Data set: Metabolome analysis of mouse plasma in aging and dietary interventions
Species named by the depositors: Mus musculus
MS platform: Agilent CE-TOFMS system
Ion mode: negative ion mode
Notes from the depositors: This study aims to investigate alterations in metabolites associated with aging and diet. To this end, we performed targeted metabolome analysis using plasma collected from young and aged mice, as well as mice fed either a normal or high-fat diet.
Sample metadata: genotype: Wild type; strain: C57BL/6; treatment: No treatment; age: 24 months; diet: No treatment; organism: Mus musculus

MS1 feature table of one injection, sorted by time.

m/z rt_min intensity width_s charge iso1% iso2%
60.681 12.40 3.2e3 5 - - -
60.863 12.41 2.7e3 7 - - -
106.021 12.41 1.7e3 15 - - -
92.554 12.41 1.7e3 7 - - -
58.937 12.42 4.6e3 7 - - -
77.025 12.42 2.7e3 7 - - -
150.043 12.42 1.4e3 3 - - -
58.816 12.43 4.2e3 7 - - -
61.856 12.43 1.4e3 5 - - -
119.873 12.44 7.1e3 7 - - -
60.963 12.44 2.3e3 7 - - -
60.636 12.45 3.4e3 5 - - -
60.808 12.45 2.8e3 5 - - -
61.838 12.45 1.4e3 10 - - -
121.342 12.47 2.0e3 7 - - -
121.643 12.47 1.4e3 8 - - -
60.166 12.48 6.6e3 24 - - -
122.037 12.48 2.7e3 6 - - -
123.993 12.48 1.8e3 15 - - -
89.024 12.48 1.4e3 33 - - -
60.727 12.49 3.0e3 7 - - -
75.980 12.49 2.4e3 75 - - -
121.393 12.49 1.8e3 4 - - -
118.806 12.49 1.6e3 3 - - -
682.027 12.49 1.6e3 21 - - -
61.664 12.49 1.5e3 7 - - -
61.162 12.51 2.5e3 5 - - -
118.710 12.52 1.7e3 6 - - -
61.564 12.52 1.6e3 5 - - -
94.018 12.54 4.4e3 13 - - -
124.035 12.54 1.8e3 7 - - -
92.302 12.55 3.4e3 7 - - -
124.031 12.55 2.1e3 7 - - -
94.991 12.55 1.9e3 5 - - -
150.048 12.55 1.7e3 7 - - -
120.498 12.57 3.8e3 6 - - -
194.989 12.57 2.5e3 11 - - -
121.463 12.57 1.8e3 9 - - -
58.736 12.59 4.1e3 7 - - -
61.090 12.59 3.0e3 9 - - -
61.331 12.59 2.0e3 5 - - -
121.836 12.59 1.3e3 5 - - -
119.930 12.60 7.0e3 5 - - -
60.636 12.60 3.5e3 4 - - -
294.981 12.60 2.0e3 34 - - -
60.117 12.61 8.4e3 5 - - -
92.380 12.62 2.8e3 7 - - -
60.383 12.63 4.7e3 8 - - -
61.619 12.63 1.6e3 7 - - -
61.710 12.63 1.6e3 5 - - -
92.162 12.64 5.4e3 9 - - -
94.016 12.64 4.3e3 23 - - -
94.988 12.64 1.9e3 7 - - -
91.034 12.64 1.5e3 6 - - -
150.048 12.64 1.5e3 8 - - -
60.699 12.67 3.2e3 9 - - -
152.063 12.67 1.8e3 15 - - -
118.895 12.67 1.5e3 10 - - -
92.694 12.68 1.4e3 3 - - -
92.190 12.69 4.7e3 10 - - -
144.996 12.69 2.5e3 43 - - -
124.035 12.69 2.1e3 5 - - -
59.914 12.70 7.8e3 5 - - -
61.167 12.71 2.5e3 5 - - -
121.175 12.71 2.3e3 7 - - -
61.641 12.72 1.6e3 5 - - -
60.437 12.73 4.4e3 11 - - -
60.166 12.74 7.0e3 13 - - -
120.817 12.74 2.8e3 3 - - -
118.274 12.74 1.9e3 6 - - -
106.021 12.74 1.8e3 4 - - -
121.752 12.74 1.4e3 5 - - -
60.184 12.75 6.7e3 45 - - -
344.977 12.75 1.4e3 36 - - -
60.836 12.77 2.9e3 5 - - -
61.107 12.78 3.0e3 8 - - -
152.064 12.78 1.7e3 5 - - -
92.571 12.78 1.6e3 9 - - -
60.202 12.80 6.3e3 13 - - -
120.268 12.80 5.4e3 5 - - -
118.375 12.80 2.0e3 10 - - -
92.314 12.81 3.3e3 11 - - -
150.043 12.81 1.4e3 3 - - -
60.446 12.82 4.3e3 7 - - -
60.564 12.82 3.6e3 9 - - -
118.236 12.82 2.0e3 7 - - -
61.646 12.82 1.6e3 5 - - -
61.272 12.84 2.1e3 6 - - -
120.383 12.85 4.5e3 5 - - -
92.447 12.85 2.4e3 7 - - -
150.048 12.88 1.6e3 9 - - -
119.962 12.89 6.3e3 5 - - -
61.090 12.89 3.0e3 15 - - -
106.025 12.90 1.7e3 7 - - -
682.031 12.90 1.4e3 5 - - -
58.914 12.91 3.9e3 7 - - -
120.319 12.93 4.7e3 5 - - -
60.441 12.94 4.4e3 9 - - -
61.190 12.94 2.2e3 4 - - -
61.336 12.94 1.9e3 5 - - -
